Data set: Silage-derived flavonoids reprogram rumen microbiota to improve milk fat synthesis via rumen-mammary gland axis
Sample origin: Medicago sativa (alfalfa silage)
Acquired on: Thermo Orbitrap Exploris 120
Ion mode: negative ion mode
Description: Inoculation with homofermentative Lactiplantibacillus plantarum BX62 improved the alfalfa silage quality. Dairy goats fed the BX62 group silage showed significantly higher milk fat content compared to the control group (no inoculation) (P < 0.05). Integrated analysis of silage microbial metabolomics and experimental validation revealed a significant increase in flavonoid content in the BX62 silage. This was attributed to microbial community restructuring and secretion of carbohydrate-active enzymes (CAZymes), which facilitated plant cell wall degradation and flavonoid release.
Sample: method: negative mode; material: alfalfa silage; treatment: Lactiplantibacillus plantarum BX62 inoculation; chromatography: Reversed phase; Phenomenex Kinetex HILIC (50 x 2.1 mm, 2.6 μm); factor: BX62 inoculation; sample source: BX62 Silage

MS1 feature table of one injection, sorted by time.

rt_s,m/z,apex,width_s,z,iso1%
154,602.1978,1.6e6,4,-,-
154,246.0974,1.5e6,12,-,-
154,211.0238,9.8e5,5,-,-
155,531.2066,3.6e6,3,1,22
155,473.2587,3.4e6,3,1,20
155,510.1500,2.0e6,4,1,28
155,515.1179,1.8e6,4,1,28
155,136.0398,1.6e6,4,-,-
155,131.0640,1.2e6,5,-,-
155,616.2126,1.2e6,3,1,40
155,514.1805,1.1e6,4,-,-
155,473.1294,2.1e6,4,1,23
155,361.1026,1.5e6,8,-,-
155,131.0759,1.2e6,6,-,-
156,492.1976,3.4e6,4,1,27
156,304.1751,1.1e6,7,-,-
156,287.1489,5.5e6,13,1,15
156,297.1332,4.9e6,4,1,16
156,277.1547,4.3e6,4,1,17
156,251.0552,4.2e6,5,1,15
156,267.0864,1.7e6,4,-,-
156,247.1540,1.3e6,4,-,-
156,313.0919,9.8e5,9,-,-
157,195.0655,5.4e6,4,1,13
157,695.2545,4.6e6,9,1,37
157,478.1816,2.2e6,7,1,23
157,472.2285,1.3e6,3,-,-
157,197.1287,1.2e6,12,-,-
157,211.0603,1.1e6,9,-,-
157,455.1543,3.6e6,3,1,25
157,85.0655,2.4e6,8,-,-
157,228.0868,2.1e6,8,1,16
157,349.1277,1.7e6,3,-,-
157,152.0109,1.6e6,4,-,-
157,577.1165,1.2e6,3,-,-
157,249.0871,1.1e6,6,-,-
157,263.1490,9.5e5,6,-,-
157,159.0656,6.6e6,4,1,8
157,359.0524,3.4e6,3,1,16
157,323.0761,3.3e6,3,1,17
157,566.1470,3.0e6,4,2,53
157,517.2849,2.8e6,3,1,21
157,386.0712,2.6e6,3,1,19
157,413.1074,2.6e6,6,1,19
157,574.1550,2.3e6,4,1,32
157,173.1005,2.3e6,6,-,-
157,560.1392,1.6e6,3,-,-
157,313.1393,1.3e6,7,-,-
158,209.0810,1.6e6,7,-,-
158,285.1316,1.1e6,7,-,-
158,349.1419,3.2e6,7,-,-
158,323.0510,1.1e6,4,-,-
159,561.1439,2.1e6,4,-,-
159,91.0548,1.2e6,7,-,-
159,225.0759,4.0e6,3,1,12
159,163.0394,3.6e6,7,-,-
159,317.1341,3.3e6,5,-,-
159,260.1129,2.2e6,6,-,-
159,201.1124,2.0e6,4,-,-
159,203.0917,1.8e6,4,-,-
159,308.0763,1.6e6,5,-,-
159,428.0974,1.5e6,4,-,-
159,275.1041,1.3e6,3,-,-
159,508.2167,1.1e6,5,-,-
159,325.0917,6.6e6,5,1,16
159,244.0275,2.7e6,10,-,-
159,179.0553,2.6e6,5,-,-
159,303.1437,1.6e6,6,-,-
159,211.0967,1.5e6,6,-,-
160,182.0213,2.3e6,4,-,-
160,687.2859,2.2e6,2,1,37
160,561.3112,2.0e6,3,-,-
160,507.2063,1.3e6,4,-,-
160,612.1925,1.2e6,3,-,-
160,411.1061,1.2e6,3,-,-
160,573.1804,1.1e6,3,-,-
160,365.0532,6.9e6,3,1,12
160,435.1280,6.3e6,3,1,23
160,313.1281,3.3e6,3,-,-
160,485.1643,3.1e6,3,1,23
160,406.1637,2.6e6,5,1,28
160,303.1550,2.4e6,5,1,19
160,578.1496,2.1e6,6,-,-
160,145.0864,2.0e6,4,-,-
160,435.1496,1.3e6,3,-,-
161,389.0629,6.2e6,3,1,17
161,416.0818,3.9e6,3,1,16
161,604.1652,3.3e6,3,1,30
161,193.0498,2.9e6,10,-,-
161,722.3582,2.5e6,3,1,38
161,717.2953,2.4e6,3,1,41
161,503.1383,2.3e6,8,1,24
161,773.2852,2.0e6,4,1,41
161,847.3205,2.0e6,3,1,46
161,565.1544,1.9e6,3,-,-
161,375.1298,1.9e6,3,-,-
161,584.1964,1.8e6,3,1,25
161,590.1496,1.5e6,3,-,-
161,626.2084,1.3e6,3,-,-
161,871.3777,1.2e6,2,1,44
161,801.3159,1.2e6,3,-,-
161,657.2741,1.1e6,3,-,-
161,205.0345,9.9e5,7,-,-
161,582.2385,8.0e6,3,1,29
161,637.1777,2.3e6,3,1,37
161,775.3731,1.4e6,3,1,37
161,617.2097,1.3e6,4,1,39
161,547.1655,1.2e6,15,1,33
161,437.1430,1.2e6,3,-,-
161,750.3529,7.1e6,4,1,37
161,609.2743,7.0e6,3,1,28
161,807.3164,3.5e6,3,1,44
161,397.1863,2.5e6,4,1,27
161,515.1912,1.8e6,6,1,31
161,391.1376,1.6e6,4,-,-
162,711.3061,4.4e6,3,1,41
162,465.1596,2.2e6,6,-,-
162,379.0686,1.3e6,4,-,-
162,447.2224,1.1e6,3,-,-
162,331.1497,7.3e6,5,1,16
162,538.1449,4.7e6,3,1,33
162,259.1288,3.8e6,4,1,16
162,506.2008,2.3e6,4,-,-
162,602.2071,1.6e6,4,1,46
162,692.3477,1.6e6,4,1,36
162,518.1772,1.5e6,3,1,33
162,687.2589,1.4e6,3,-,-
162,605.3370,1.3e6,3,-,-
162,453.1869,9.7e5,7,-,-
162,467.1660,5.0e6,8,-,-
162,245.0115,5.0e6,11,1,10
162,562.1548,4.8e6,4,1,25
162,219.0653,2.5e6,3,-,-
162,517.2635,1.8e6,3,1,39
162,189.0550,1.6e6,3,-,-
162,902.3632,1.6e6,3,1,41
162,383.0998,1.3e6,8,-,-
163,375.1431,4.1e6,3,1,26
163,673.2595,1.9e6,3,1,38
163,430.1132,1.3e6,3,-,-
163,588.3006,1.1e6,3,-,-
163,622.2484,5.9e6,3,1,47
163,522.1232,3.3e6,4,1,47
163,349.9959,2.3e6,8,1,25
163,273.1444,1.8e6,5,-,-
163,616.2954,5.5e6,3,1,30
163,448.1810,4.7e6,3,1,23
163,475.2168,4.0e6,3,1,26
163,387.0919,2.7e6,4,-,-
163,558.2903,2.0e6,3,1,42
163,269.1019,1.8e6,9,-,-
163,207.0792,1.6e6,5,-,-
163,542.1869,1.5e6,5,-,-
163,411.1197,1.1e6,3,-,-
164,279.1357,4.6e6,3,1,15
164,421.0794,4.4e6,4,1,19
164,671.2582,2.6e6,4,1,44
164,168.1023,2.0e6,7,-,-
164,333.1906,1.9e6,4,-,-
164,612.2178,1.7e6,3,1,39
164,262.1285,1.6e6,6,-,-
164,468.1689,1.3e6,7,-,-
164,222.0763,4.0e6,4,1,16
164,361.1391,3.4e6,3,1,20
164,289.1644,3.1e6,20,-,-
164,199.0968,3.1e6,6,-,-
164,363.1068,2.1e6,4,1,28
164,330.0274,1.7e6,8,-,-
164,614.2062,1.6e6,3,1,34
164,277.1547,1.6e6,3,-,-
164,269.0293,1.3e6,8,-,-
164,397.1155,1.1e6,3,-,-
164,592.2495,9.9e5,2,-,-
165,461.2128,5.9e6,5,1,25
165,207.0290,2.4e6,3,-,-
165,526.1810,2.4e6,4,-,-
165,249.0758,2.0e6,3,-,-
165,323.1236,1.4e6,3,-,-
165,329.0684,1.2e6,3,-,-
165,252.0848,1.1e6,9,-,-
165,293.0977,1.0e6,6,-,-
165,370.0845,1.0e6,12,-,-
165,424.1352,9.6e5,2,-,-
165,213.0760,5.0e6,4,1,12
165,551.2482,3.3e6,2,1,31
165,584.1602,1.6e6,4,-,-
165,442.1614,1.2e6,4,-,-
165,291.0864,1.1e6,3,-,-
165,387.0474,1.0e6,2,-,-
165,597.2171,3.0e6,3,1,25
165,261.1333,2.6e6,5,-,-
165,279.0521,1.9e6,11,-,-
165,495.1853,1.8e6,3,-,-
165,506.2133,1.7e6,3,1,25
165,435.1641,1.7e6,3,-,-
165,224.0273,1.5e6,5,-,-
165,375.1186,1.2e6,6,-,-
165,278.1054,1.0e6,6,-,-
165,409.2218,9.6e5,2,-,-
166,365.1445,2.5e6,4,1,20
166,165.0437,1.9e6,5,-,-
166,527.2046,1.3e6,4,-,-
166,337.0552,1.3e6,4,-,-
166,685.3055,2.2e6,4,1,38
166,478.1531,2.0e6,4,1,30
166,367.1020,1.9e6,6,-,-
166,396.1645,1.6e6,3,-,-
166,237.0754,1.4e6,3,-,-
166,468.1493,1.2e6,4,-,-
166,528.1972,1.2e6,4,-,-
166,703.2588,1.0e6,3,1,45
166,601.2271,1.0e6,3,-,-
166,265.0707,4.4e6,5,-,-
166,757.2890,1.1e6,5,-,-
166,602.2069,1.1e6,4,-,-
166,492.1320,1.1e6,5,-,-
167,301.1182,7.4e6,3,1,18
167,262.0709,2.9e6,5,-,-
167,551.1753,2.1e6,5,-,-
167,407.1449,1.7e6,7,-,-
167,232.1180,1.6e6,4,-,-
167,717.2378,1.3e6,3,-,-
167,663.2114,1.0e6,3,-,-
167,301.1645,7.7e6,3,1,20
167,305.0292,4.2e6,4,1,18
167,247.1541,3.9e6,4,1,15
167,405.1904,3.5e6,3,1,28
167,195.1019,3.0e6,3,-,-
167,173.0812,2.7e6,17,-,-
167,338.1709,2.2e6,4,-,-
167,539.1650,2.0e6,3,1,37
167,665.2441,1.8e6,6,1,33
167,203.0917,1.8e6,6,-,-
167,339.1031,1.6e6,4,1,28
167,247.0578,1.3e6,6,-,-
167,407.2064,1.2e6,3,-,-
167,269.0656,1.1e6,5,-,-
167,490.1696,9.8e5,4,-,-
168,391.1746,6.7e6,4,1,22
168,353.0991,3.2e6,3,1,18
168,235.0602,1.4e6,3,-,-
168,273.0143,1.2e6,8,-,-
168,257.1020,1.1e6,7,-,-
168,119.0497,4.2e6,4,1,8
168,306.1369,2.5e6,3,-,-
168,339.1258,2.4e6,3,2,47
168,396.0291,2.3e6,3,1,27
168,622.1759,1.7e6,4,-,-
168,72.9927,1.3e6,7,-,-
168,341.0864,6.6e6,10,1,17
168,203.1279,4.6e6,3,1,12
168,488.1182,2.9e6,6,1,21
168,553.1545,2.9e6,3,1,27
168,378.1573,2.6e6,4,-,-
168,835.2637,2.4e6,5,-,-
168,259.1176,2.1e6,5,-,-
168,579.1336,2.0e6,4,1,26
168,296.1126,1.7e6,4,-,-
168,917.3077,1.2e6,4,1,47
168,71.0221,1.1e6,4,-,-
168,493.1690,1.0e6,4,-,-
168,608.1607,9.7e5,5,-,-
169,280.0815,4.4e6,5,1,14
169,217.1072,4.0e6,3,-,-
169,227.0916,3.1e6,4,-,-
169,149.0602,2.3e6,3,-,-
169,605.2432,1.6e6,5,-,-
169,311.1125,1.5e6,3,-,-
169,801.1851,1.5e6,3,1,45
169,253.0709,1.3e6,5,-,-
169,425.0839,1.3e6,5,-,-
169,189.1124,1.3e6,5,-,-
169,737.2851,1.2e6,3,-,-
169,193.9908,1.1e6,6,-,-
169,295.0811,9.8e5,3,-,-
169,609.1441,4.5e6,4,1,36
169,243.1591,2.0e6,3,-,-
169,133.0137,1.1e6,12,-,-
170,115.0032,6.5e6,6,-,-
170,368.1699,2.8e6,4,1,19
170,609.1802,1.4e6,6,-,-
170,477.1758,1.0e6,3,-,-
170,347.0394,5.3e6,3,1,18
170,509.0919,3.6e6,3,2,50
170,317.0289,3.2e6,3,1,17
170,71.0135,2.5e6,6,-,-
170,151.0394,1.9e6,4,-,-
170,555.0763,1.8e6,3,-,-
170,574.2126,1.5e6,4,1,47
170,636.1916,1.3e6,4,-,-
170,434.1950,1.1e6,4,-,-
170,497.0684,9.7e5,3,-,-
170,279.1228,4.1e6,3,1,16
170,171.0656,3.8e6,4,-,-
170,181.0498,2.0e6,3,-,-
170,585.0865,1.8e6,3,1,36
170,273.0872,1.7e6,5,-,-
170,615.1806,1.5e6,3,-,-
171,263.1489,4.1e6,5,1,14
171,233.1021,3.4e6,5,-,-
171,502.1338,2.5e6,4,1,29
171,377.1345,1.9e6,4,-,-
171,653.2055,1.9e6,7,-,-
171,179.0706,1.8e6,4,-,-
171,137.0602,1.8e6,3,-,-
171,393.1293,1.4e6,5,-,-
171,391.0687,1.3e6,5,-,-
171,657.2383,1.2e6,3,-,-
171,127.0759,1.1e6,4,-,-
171,685.1387,5.9e6,2,1,35
171,281.1383,4.6e6,3,1,18
171,623.2319,4.4e6,2,1,32
171,865.2742,1.5e6,7,1,63
171,184.0760,1.5e6,4,-,-
171,512.2016,1.2e6,3,-,-
171,317.1135,1.2e6,3,-,-
171,701.2643,1.1e6,2,-,-
171,405.1536,1.0e6,4,-,-
171,445.2062,5.2e6,3,1,24
171,461.1071,5.1e6,3,1,23
171,387.1067,5.0e6,3,1,22
171,551.2482,4.3e6,2,1,37
171,340.0781,3.9e6,3,2,33
171,421.1624,2.7e6,2,-,-
171,697.2321,2.4e6,8,1,37
171,277.1283,2.1e6,4,-,-
171,261.0427,2.0e6,4,-,-
171,359.1344,1.8e6,3,-,-
171,121.0653,1.6e6,3,-,-
171,523.2379,1.4e6,3,-,-
171,629.2793,1.3e6,2,-,-
171,650.2804,1.2e6,2,-,-
171,423.1590,9.6e5,3,-,-
171,165.0742,9.6e5,10,-,-
172,405.2226,7.1e6,3,1,23
172,451.1591,5.0e6,2,1,24
172,297.0969,4.4e6,3,1,20
172,588.3008,3.0e6,3,1,26
172,681.1650,2.7e6,3,1,25
172,467.2020,2.7e6,4,1,27
172,436.0815,2.5e6,3,2,43
172,433.1123,1.6e6,4,-,-
172,454.1705,1.6e6,3,-,-
172,807.2319,1.6e6,4,1,56
172,735.2507,1.5e6,2,-,-
172,791.2378,1.4e6,3,1,53
172,105.0189,1.3e6,5,-,-
172,611.2694,1.2e6,2,-,-
172,516.1485,1.0e6,3,-,-
172,666.3321,1.0e6,2,-,-
172,463.1590,9.9e5,3,-,-
172,579.2066,2.1e6,3,-,-
172,737.1909,2.1e6,3,-,-
172,289.0010,2.1e6,3,-,-
172,421.0433,2.1e6,4,-,-
172,480.1862,1.6e6,4,-,-
172,417.1538,1.6e6,4,-,-
172,529.1825,1.3e6,3,-,-
172,513.1748,1.2e6,3,1,41
172,515.1642,1.2e6,5,-,-
172,302.0325,1.2e6,4,-,-
172,203.1052,1.1e6,4,-,-
172,449.2169,1.0e6,2,-,-
172,448.1821,9.7e5,3,-,-
173,209.0446,7.4e6,4,1,9
173,245.1384,6.5e6,4,1,13
173,419.1329,4.4e6,4,1,21
173,601.2266,2.8e6,3,1,33
173,96.9596,2.4e6,2,-,-
173,186.1127,2.1e6,3,-,-
173,541.2061,2.0e6,3,-,-
173,292.0818,1.7e6,5,-,-
173,389.1955,1.7e6,2,-,-
173,542.2120,1.7e6,3,-,-
173,681.1284,1.4e6,3,-,-
173,214.1077,1.4e6,6,-,-
173,309.0606,1.3e6,12,-,-
173,393.1154,1.2e6,2,-,-
173,183.0655,1.2e6,3,-,-
173,143.0709,1.2e6,4,-,-
173,230.1388,1.2e6,2,-,-
173,265.1034,9.9e5,3,-,-
173,355.1018,5.7e6,4,1,17
173,294.0971,3.4e6,6,-,-
173,361.1272,3.3e6,2,-,-
173,274.1285,3.2e6,7,-,-
173,340.0608,1.7e6,4,-,-
173,238.0843,1.3e6,4,-,-
173,325.0917,6.3e6,6,-,-
173,445.1118,4.5e6,3,1,31
173,389.1428,3.1e6,7,-,-
173,261.1333,2.1e6,4,-,-
173,327.1223,2.1e6,3,-,-
173,521.1647,1.7e6,9,-,-
173,373.1274,1.7e6,3,-,-
173,340.1384,1.6e6,3,-,-
173,415.1598,1.4e6,3,-,-
173,333.1082,1.2e6,8,-,-
173,363.1286,1.1e6,5,-,-
173,352.0680,1.0e6,2,-,-
